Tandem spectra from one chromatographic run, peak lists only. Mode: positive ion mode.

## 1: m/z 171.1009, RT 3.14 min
big peaks [50-100%]: 130.009
mid-size peaks [15-50%]: 171.103
small peaks [0-15%]: 131.115, 166.030

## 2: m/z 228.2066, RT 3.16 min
big peaks [50-100%]: 165.024, 183.100, 186.957
mid-size peaks [15-50%]: 145.921, 188.945, 198.132, 211.205

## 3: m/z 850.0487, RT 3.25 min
big peaks [50-100%]: 807.990
mid-size peaks [15-50%]: 633.685
small peaks [0-15%]: 175.992, 453.096, 472.955, 541.988, 571.176, 675.959, 717.883, 765.822, 776.763, 782.992, 809.019, 809.994

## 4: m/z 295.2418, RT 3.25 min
big peaks [50-100%]: 295.242
mid-size peaks [15-50%]: 109.100, 125.106, 231.103, 237.945, 253.139
small peaks [0-15%]: 279.262, 293.735

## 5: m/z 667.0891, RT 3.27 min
big peaks [50-100%]: 622.031
mid-size peaks [15-50%]: 623.045
small peaks [0-15%]: 248.912, 254.926, 269.931, 331.949, 333.949, 351.952, 393.966, 413.271, 430.995, 456.006, 479.953, 503.770

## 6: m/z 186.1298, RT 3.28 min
big peaks [50-100%]: 163.115
mid-size peaks [15-50%]: 99.974, 127.083, 128.093, 141.965, 145.101, 166.962
small peaks [0-15%]: 139.115, 142.962

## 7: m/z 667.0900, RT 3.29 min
big peaks [50-100%]: 622.028
mid-size peaks [15-50%]: 623.025
small peaks [0-15%]: 229.925, 243.942, 262.892, 274.867, 351.110, 393.891, 394.032, 413.976, 417.689, 535.008, 580.872, 602.409

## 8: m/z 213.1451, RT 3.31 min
big peaks [50-100%]: 213.142
mid-size peaks [15-50%]: 111.038, 167.010, 167.107, 172.961
small peaks [0-15%]: 129.043, 149.939, 171.103

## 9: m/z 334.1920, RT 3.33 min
big peaks [50-100%]: 163.073, 225.110, 239.126, 301.164
mid-size peaks [15-50%]: 226.116, 271.150
small peaks [0-15%]: 166.086, 178.089, 225.067, 226.098, 283.149, 302.165, 303.064, 318.158

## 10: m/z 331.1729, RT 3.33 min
big peaks [50-100%]: 163.073, 225.111
mid-size peaks [15-50%]: 123.121, 163.163, 177.091, 195.092, 239.119, 239.141, 329.190
small peaks [0-15%]: 209.116, 226.141, 247.114, 269.148, 301.160

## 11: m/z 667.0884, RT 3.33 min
big peaks [50-100%]: 622.030
mid-size peaks [15-50%]: 229.917, 309.111, 432.878, 558.013, 559.122
small peaks [0-15%]: 284.835, 320.930, 355.192, 393.967, 394.061, 461.160, 468.895, 516.791

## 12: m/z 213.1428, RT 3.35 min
big peaks [50-100%]: 213.142
small peaks [0-15%]: 111.039, 168.068, 172.956, 195.132

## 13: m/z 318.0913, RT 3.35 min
big peaks [50-100%]: 164.071, 216.047
mid-size peaks [15-50%]: 103.054, 160.862, 169.945, 187.028, 196.093, 217.053, 225.107, 240.130, 240.876, 246.055, 258.064, 282.199

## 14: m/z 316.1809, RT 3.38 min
big peaks [50-100%]: 163.073, 239.126
small peaks [0-15%]: 95.088, 137.120, 164.072, 177.085, 207.102, 209.119, 217.157, 233.049, 240.124, 253.141, 285.164, 293.051

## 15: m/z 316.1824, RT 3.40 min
big peaks [50-100%]: 163.073, 239.124
mid-size peaks [15-50%]: 164.080, 240.126
small peaks [0-15%]: 157.987, 158.022, 164.013, 165.079, 207.099, 215.022, 240.156, 247.013, 283.173, 314.083

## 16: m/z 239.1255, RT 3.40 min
big peaks [50-100%]: 163.072
mid-size peaks [15-50%]: 165.089
small peaks [0-15%]: 172.040

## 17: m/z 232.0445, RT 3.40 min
big peaks [50-100%]: 167.017, 230.050
mid-size peaks [15-50%]: 91.057, 131.063, 212.038
small peaks [0-15%]: 121.070, 186.111, 191.955, 214.074

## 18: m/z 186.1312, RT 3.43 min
big peaks [50-100%]: 84.960, 158.121, 163.117
mid-size peaks [15-50%]: 121.070, 142.996, 145.101, 145.118, 145.925, 148.997, 162.030, 163.939
small peaks [0-15%]: 142.083

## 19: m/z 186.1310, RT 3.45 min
big peaks [50-100%]: 145.103, 163.111, 186.129
mid-size peaks [15-50%]: 127.100, 128.099, 163.953, 181.127
small peaks [0-15%]: 164.117

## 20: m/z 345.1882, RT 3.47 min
big peaks [50-100%]: 163.072, 177.087, 207.099, 269.136
mid-size peaks [15-50%]: 168.859, 194.945, 208.106, 223.132, 239.126, 283.149, 306.030
small peaks [0-15%]: 248.890, 284.163, 291.204

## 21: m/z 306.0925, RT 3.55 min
big peaks [50-100%]: 246.059
mid-size peaks [15-50%]: 167.016, 244.062
small peaks [0-15%]: 121.065, 166.037, 169.081, 205.036, 226.045, 227.056, 236.018, 243.116, 247.063, 248.047, 287.082

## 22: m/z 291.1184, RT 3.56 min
big peaks [50-100%]: 248.056
mid-size peaks [15-50%]: 123.117, 169.022, 228.049, 245.063, 245.919, 249.066, 250.102, 251.094, 264.148
small peaks [0-15%]: 250.056

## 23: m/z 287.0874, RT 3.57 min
big peaks [50-100%]: 246.060
mid-size peaks [15-50%]: 167.016, 226.053, 244.065
small peaks [0-15%]: 103.054, 131.058, 166.031, 184.042, 187.024, 190.098, 245.062, 247.063, 248.057, 264.074

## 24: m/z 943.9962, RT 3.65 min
big peaks [50-100%]: 943.988
mid-size peaks [15-50%]: 582.048, 613.038, 633.810, 669.880, 677.810, 692.801, 761.693
small peaks [0-15%]: 343.062, 457.669, 490.807, 495.105, 619.996, 738.975

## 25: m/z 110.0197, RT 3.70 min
big peaks [50-100%]: 110.021
mid-size peaks [15-50%]: 96.010

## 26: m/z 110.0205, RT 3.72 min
big peaks [50-100%]: 98.013, 99.957, 110.019
small peaks [0-15%]: 89.969

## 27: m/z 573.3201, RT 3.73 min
big peaks [50-100%]: 207.097, 283.150, 315.179
mid-size peaks [15-50%]: 177.089, 239.128
small peaks [0-15%]: 178.097, 195.105, 270.147, 301.166, 316.191, 440.809, 451.233, 541.293, 542.289

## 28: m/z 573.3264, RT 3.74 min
big peaks [50-100%]: 177.087, 315.177
mid-size peaks [15-50%]: 195.099, 207.097, 283.157, 541.286
small peaks [0-15%]: 163.073, 165.091, 224.985, 269.141, 498.463, 511.072, 526.056, 541.414

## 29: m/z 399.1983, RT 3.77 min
big peaks [50-100%]: 337.159
mid-size peaks [15-50%]: 95.023, 214.109, 226.109, 243.088, 249.005, 344.020, 359.199, 397.214
small peaks [0-15%]: 228.921, 334.988, 339.855, 357.273

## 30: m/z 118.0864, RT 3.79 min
big peaks [50-100%]: 118.085
small peaks [0-15%]: 108.018

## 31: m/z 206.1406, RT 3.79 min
big peaks [50-100%]: 206.143
mid-size peaks [15-50%]: 128.950, 147.990
small peaks [0-15%]: 129.013

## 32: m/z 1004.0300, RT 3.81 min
big peaks [50-100%]: 944.002
mid-size peaks [15-50%]: 326.902, 496.384, 627.111, 668.778, 772.549, 851.599, 960.637
small peaks [0-15%]: 289.991, 486.835, 553.993, 767.998, 867.574, 910.740

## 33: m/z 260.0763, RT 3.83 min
big peaks [50-100%]: 167.016, 260.075
mid-size peaks [15-50%]: 123.076, 166.033, 184.043, 185.021, 186.036, 217.126, 228.953, 240.056
small peaks [0-15%]: 187.020

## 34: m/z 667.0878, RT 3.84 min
big peaks [50-100%]: 622.032
small peaks [0-15%]: 228.114, 289.946, 321.074, 359.255, 425.171, 494.011, 540.002, 563.902, 622.437, 623.026, 624.971, 627.082, 632.309

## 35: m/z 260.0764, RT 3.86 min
big peaks [50-100%]: 260.074
mid-size peaks [15-50%]: 91.040, 167.007, 176.105, 184.040, 187.020, 240.072
small peaks [0-15%]: 120.077, 166.024, 177.088, 204.107, 224.882, 258.079, 258.247

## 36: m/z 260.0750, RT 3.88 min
big peaks [50-100%]: 167.015
mid-size peaks [15-50%]: 91.040, 103.054, 123.119, 176.098, 188.020, 200.185, 239.132, 258.097
small peaks [0-15%]: 184.045, 187.025, 200.914

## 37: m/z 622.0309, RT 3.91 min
big peaks [50-100%]: 622.030
small peaks [0-15%]: 198.081, 228.906, 267.935, 285.954, 288.928, 290.932, 331.952, 393.962, 398.804, 414.213, 455.983, 540.004, 584.220

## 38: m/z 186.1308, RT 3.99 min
big peaks [50-100%]: 145.105, 163.116, 186.130
small peaks [0-15%]: 99.059, 127.094, 135.083, 157.014, 163.827, 167.143, 181.121, 181.945

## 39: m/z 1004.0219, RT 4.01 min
big peaks [50-100%]: 943.982
mid-size peaks [15-50%]: 272.083, 370.403, 498.232, 624.700, 624.957, 886.915, 944.982
small peaks [0-15%]: 229.125, 569.619, 595.803, 943.762, 943.856, 944.136

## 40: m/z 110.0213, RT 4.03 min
big peaks [50-100%]: 98.512
small peaks [0-15%]: 87.002, 98.561

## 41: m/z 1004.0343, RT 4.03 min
big peaks [50-100%]: 943.988, 944.996
mid-size peaks [15-50%]: 923.640, 944.118, 946.011, 950.061
small peaks [0-15%]: 424.825, 427.211, 614.798, 629.871, 651.088, 849.572, 888.091, 901.238

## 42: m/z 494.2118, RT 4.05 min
big peaks [50-100%]: 494.212
mid-size peaks [15-50%]: 172.093
small peaks [0-15%]: 120.088, 144.099, 204.045, 228.119, 246.895, 294.010, 297.078, 341.246, 381.101, 402.835, 407.011, 492.101

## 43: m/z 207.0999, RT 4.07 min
big peaks [50-100%]: 95.048, 102.059, 182.919, 189.130
small peaks [0-15%]: 177.095

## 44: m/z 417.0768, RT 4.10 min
big peaks [50-100%]: 417.079
small peaks [0-15%]: 97.102, 169.069, 187.024, 192.141, 207.100, 216.051, 220.004, 231.058, 231.123, 295.212, 332.988, 378.956, 413.195

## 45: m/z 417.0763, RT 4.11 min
big peaks [50-100%]: 417.073
mid-size peaks [15-50%]: 187.022
small peaks [0-15%]: 135.116, 180.892, 193.087, 207.097, 209.111, 225.110, 235.167, 240.856, 283.148, 354.860, 401.227, 403.094

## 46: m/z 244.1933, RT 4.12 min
big peaks [50-100%]: 226.153, 226.187, 227.186
mid-size peaks [15-50%]: 95.085, 180.174, 181.159, 187.123, 193.065, 225.997, 226.219, 228.164
small peaks [0-15%]: 198.135

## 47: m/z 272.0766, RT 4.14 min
big peaks [50-100%]: 103.053, 120.077, 154.165, 187.015, 204.098
mid-size peaks [15-50%]: 120.055, 167.022, 189.128, 196.123, 227.129, 252.059, 270.202

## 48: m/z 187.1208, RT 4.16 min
big peaks [50-100%]: 187.118
mid-size peaks [15-50%]: 145.102, 163.112
small peaks [0-15%]: 97.964, 99.967, 109.106, 126.992, 127.092, 148.121, 169.162, 169.987, 181.953

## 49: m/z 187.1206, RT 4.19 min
big peaks [50-100%]: 187.119
mid-size peaks [15-50%]: 163.114
small peaks [0-15%]: 127.094, 130.123, 145.102, 164.112

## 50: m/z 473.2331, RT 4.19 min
big peaks [50-100%]: 473.232
mid-size peaks [15-50%]: 398.252
small peaks [0-15%]: 207.095, 242.123, 311.863, 359.005, 359.068, 385.165, 399.024, 400.187, 411.198, 432.214, 450.066, 471.394

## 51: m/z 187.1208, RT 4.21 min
big peaks [50-100%]: 187.119
mid-size peaks [15-50%]: 127.090, 145.105, 145.925, 163.110, 163.963, 164.115, 168.139, 181.120, 182.123

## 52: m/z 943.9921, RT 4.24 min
big peaks [50-100%]: 943.991
mid-size peaks [15-50%]: 170.075
small peaks [0-15%]: 342.229, 388.099, 413.888, 592.228, 657.961, 691.068, 724.020, 745.945, 789.170, 866.915, 882.355, 892.804

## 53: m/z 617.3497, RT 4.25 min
big peaks [50-100%]: 207.097, 585.321
mid-size peaks [15-50%]: 165.089, 177.087, 195.098, 271.151, 283.150, 359.203, 586.321
small peaks [0-15%]: 166.085, 196.103, 284.151, 315.175, 553.288

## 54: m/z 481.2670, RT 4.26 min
big peaks [50-100%]: 177.090, 207.098, 283.149, 359.198
mid-size peaks [15-50%]: 208.097, 343.170
small peaks [0-15%]: 123.117, 248.048, 253.151, 267.114, 301.159, 344.178, 362.812, 407.287

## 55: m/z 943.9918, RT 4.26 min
big peaks [50-100%]: 943.999
mid-size peaks [15-50%]: 231.056, 269.151
small peaks [0-15%]: 376.183, 495.765, 572.747, 602.007, 608.821, 632.943, 633.325, 777.398, 793.606, 800.001, 882.874

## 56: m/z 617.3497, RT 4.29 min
big peaks [50-100%]: 207.100, 283.150, 315.172, 585.324
mid-size peaks [15-50%]: 165.088, 177.087, 208.102, 209.119, 250.117, 253.136, 317.177, 351.091, 381.169, 383.274

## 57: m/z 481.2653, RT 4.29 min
big peaks [50-100%]: 177.087, 207.096, 359.208
mid-size peaks [15-50%]: 178.092, 179.099, 253.141, 261.181, 267.197, 277.136, 283.152, 305.086, 360.209, 441.022, 479.224

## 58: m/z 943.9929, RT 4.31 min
big peaks [50-100%]: 944.000
mid-size peaks [15-50%]: 337.103
small peaks [0-15%]: 158.996, 316.930, 520.178, 527.014, 591.785, 628.082, 665.891, 808.035, 898.435, 902.917, 903.202, 906.160

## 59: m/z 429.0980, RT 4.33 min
big peaks [50-100%]: 429.093
small peaks [0-15%]: 139.025, 164.091, 167.014, 184.042, 211.059, 259.126, 261.977, 268.042, 302.881, 351.050, 409.102, 414.292, 424.027

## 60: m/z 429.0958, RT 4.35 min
big peaks [50-100%]: 429.095
small peaks [0-15%]: 103.056, 120.080, 141.090, 167.017, 184.043, 228.090, 243.096, 244.068, 266.065, 354.303, 409.085, 412.132, 427.217

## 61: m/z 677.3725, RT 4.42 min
big peaks [50-100%]: 163.074, 207.097
mid-size peaks [15-50%]: 178.099, 208.099, 406.166, 454.052, 468.685, 472.987, 522.258, 543.153, 551.279, 613.317, 616.331, 645.356

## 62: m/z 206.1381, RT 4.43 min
big peaks [50-100%]: 206.139
small peaks [0-15%]: 170.126

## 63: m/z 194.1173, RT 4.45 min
big peaks [50-100%]: 194.120
mid-size peaks [15-50%]: 135.045
small peaks [0-15%]: 109.099, 151.939, 167.141, 177.007

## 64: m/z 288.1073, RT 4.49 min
big peaks [50-100%]: 288.107
mid-size peaks [15-50%]: 184.041
small peaks [0-15%]: 97.059, 105.069, 187.021, 188.115, 217.203, 226.215, 228.045, 247.955, 251.085, 268.101, 286.114, 286.280

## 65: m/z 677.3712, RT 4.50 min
big peaks [50-100%]: 177.089, 207.098
mid-size peaks [15-50%]: 163.072, 239.125, 253.134, 302.165, 345.187, 359.193, 401.234, 463.891, 531.165, 645.339, 646.334, 663.171

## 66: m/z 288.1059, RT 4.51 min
big peaks [50-100%]: 288.106
mid-size peaks [15-50%]: 167.025
small peaks [0-15%]: 102.090, 123.110, 131.065, 168.021, 169.014, 171.009, 204.142, 226.059, 237.188, 244.060, 268.102, 269.097

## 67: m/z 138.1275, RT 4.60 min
big peaks [50-100%]: 138.125
mid-size peaks [15-50%]: 115.522
small peaks [0-15%]: 110.070, 110.100, 116.523

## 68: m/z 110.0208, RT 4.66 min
big peaks [50-100%]: 81.935, 99.014, 110.017

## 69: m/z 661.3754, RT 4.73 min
big peaks [50-100%]: 163.075, 177.088, 207.101, 239.125, 283.150, 597.322, 629.352
mid-size peaks [15-50%]: 315.181, 359.210, 598.319, 630.351, 631.357
small peaks [0-15%]: 253.136, 433.074

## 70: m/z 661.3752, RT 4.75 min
big peaks [50-100%]: 207.097, 239.127, 629.348
mid-size peaks [15-50%]: 163.068, 177.089, 283.152, 315.175, 316.186, 359.204, 597.325, 598.316, 630.344
small peaks [0-15%]: 81.068, 360.178

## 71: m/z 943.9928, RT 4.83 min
big peaks [50-100%]: 943.997
small peaks [0-15%]: 291.169, 384.097, 391.223, 459.849, 487.001, 506.944, 530.766, 568.991, 710.799, 828.372, 828.439, 911.570, 928.382

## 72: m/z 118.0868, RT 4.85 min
big peaks [50-100%]: 118.086
mid-size peaks [15-50%]: 102.055

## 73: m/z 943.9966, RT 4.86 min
big peaks [50-100%]: 943.996
small peaks [0-15%]: 424.856, 446.178, 499.881, 568.791, 579.916, 585.820, 627.086, 649.810, 664.975, 844.923, 891.900, 922.345, 928.038

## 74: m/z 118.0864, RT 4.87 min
big peaks [50-100%]: 118.086
small peaks [0-15%]: 117.957, 118.388, 118.435

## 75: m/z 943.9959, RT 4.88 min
big peaks [50-100%]: 943.999
mid-size peaks [15-50%]: 196.095, 201.162, 228.122, 252.793, 397.785, 715.366, 832.518
small peaks [0-15%]: 393.978, 479.959, 575.276, 673.914, 847.924, 911.456

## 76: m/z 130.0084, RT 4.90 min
big peaks [50-100%]: 102.011, 109.965, 130.008
mid-size peaks [15-50%]: 88.948

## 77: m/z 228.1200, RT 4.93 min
big peaks [50-100%]: 228.119
mid-size peaks [15-50%]: 208.106, 217.112

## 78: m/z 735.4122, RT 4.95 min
big peaks [50-100%]: 207.098, 283.149, 329.190, 673.379
mid-size peaks [15-50%]: 75.045, 177.089, 223.128, 239.132, 272.981, 359.191, 377.224, 377.258, 521.265, 551.289

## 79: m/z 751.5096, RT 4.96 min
big peaks [50-100%]: 376.260
mid-size peaks [15-50%]: 177.092, 179.142, 284.159, 329.194, 337.155, 377.263, 398.242, 422.871, 580.932, 581.256, 713.018, 716.072, 719.367

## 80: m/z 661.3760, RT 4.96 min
big peaks [50-100%]: 177.088, 207.099, 283.151, 315.177
small peaks [0-15%]: 163.069, 178.089, 208.103, 239.122, 253.138, 284.156, 301.160, 316.178, 629.348, 630.341

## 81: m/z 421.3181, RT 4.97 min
big peaks [50-100%]: 376.258, 421.316
mid-size peaks [15-50%]: 377.259
small peaks [0-15%]: 137.066, 191.123, 209.128, 226.817, 275.176, 292.204, 293.180, 302.182, 303.188, 378.269, 394.267

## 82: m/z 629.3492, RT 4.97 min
big peaks [50-100%]: 283.152, 315.176
mid-size peaks [15-50%]: 177.090, 207.095
small peaks [0-15%]: 168.063, 203.079, 239.131, 284.131, 331.092, 352.088, 398.241, 466.180, 498.955, 607.993

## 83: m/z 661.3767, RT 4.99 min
big peaks [50-100%]: 315.178
mid-size peaks [15-50%]: 177.089, 207.100, 283.152, 316.181
small peaks [0-15%]: 177.173, 208.102, 253.141, 284.157, 301.161, 325.161, 597.315, 629.354, 630.351

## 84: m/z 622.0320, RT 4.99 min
big peaks [50-100%]: 622.034
small peaks [0-15%]: 172.036, 228.906, 271.930, 274.931, 279.019, 294.940, 306.880, 331.957, 351.955, 353.955, 413.981, 475.981, 566.409

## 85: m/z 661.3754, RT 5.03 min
big peaks [50-100%]: 283.152
mid-size peaks [15-50%]: 198.987, 253.138, 278.135, 284.167, 337.232, 367.893, 398.269, 408.797, 413.137, 495.041, 503.222, 579.474, 618.047

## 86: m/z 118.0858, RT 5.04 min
big peaks [50-100%]: 118.087
small peaks [0-15%]: 106.991

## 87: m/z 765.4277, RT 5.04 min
big peaks [50-100%]: 207.101, 283.153, 359.206
mid-size peaks [15-50%]: 177.090, 208.076, 223.132, 237.108, 329.195, 349.236, 477.263, 521.283, 551.290, 673.372, 674.388

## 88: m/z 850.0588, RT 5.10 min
big peaks [50-100%]: 807.995, 850.051
mid-size peaks [15-50%]: 236.991, 239.123, 260.025, 268.120, 271.951, 329.095, 386.961, 482.012, 509.089, 626.650, 678.757, 779.065

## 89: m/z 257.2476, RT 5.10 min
big peaks [50-100%]: 217.087, 257.251
mid-size peaks [15-50%]: 85.100, 90.053, 114.108, 184.109, 227.003, 233.995, 239.241

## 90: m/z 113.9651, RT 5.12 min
big peaks [50-100%]: 98.974, 113.966

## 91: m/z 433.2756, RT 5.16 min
big peaks [50-100%]: 119.087, 415.209
mid-size peaks [15-50%]: 177.090, 207.098, 281.134, 283.146, 295.117, 325.194, 401.250
small peaks [0-15%]: 130.051, 135.084, 208.101, 208.124, 253.954

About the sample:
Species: Homo sapiens
MS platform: maXis
Study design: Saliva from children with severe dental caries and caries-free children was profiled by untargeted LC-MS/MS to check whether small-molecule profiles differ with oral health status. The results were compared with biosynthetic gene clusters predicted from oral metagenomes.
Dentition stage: Mixed
Clinical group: healthy, caries free
Material: saliva
Method: C18 reverse phase, ESI positive, maXis
Extract: methanol-water (4:1)
Study: Children Saliva
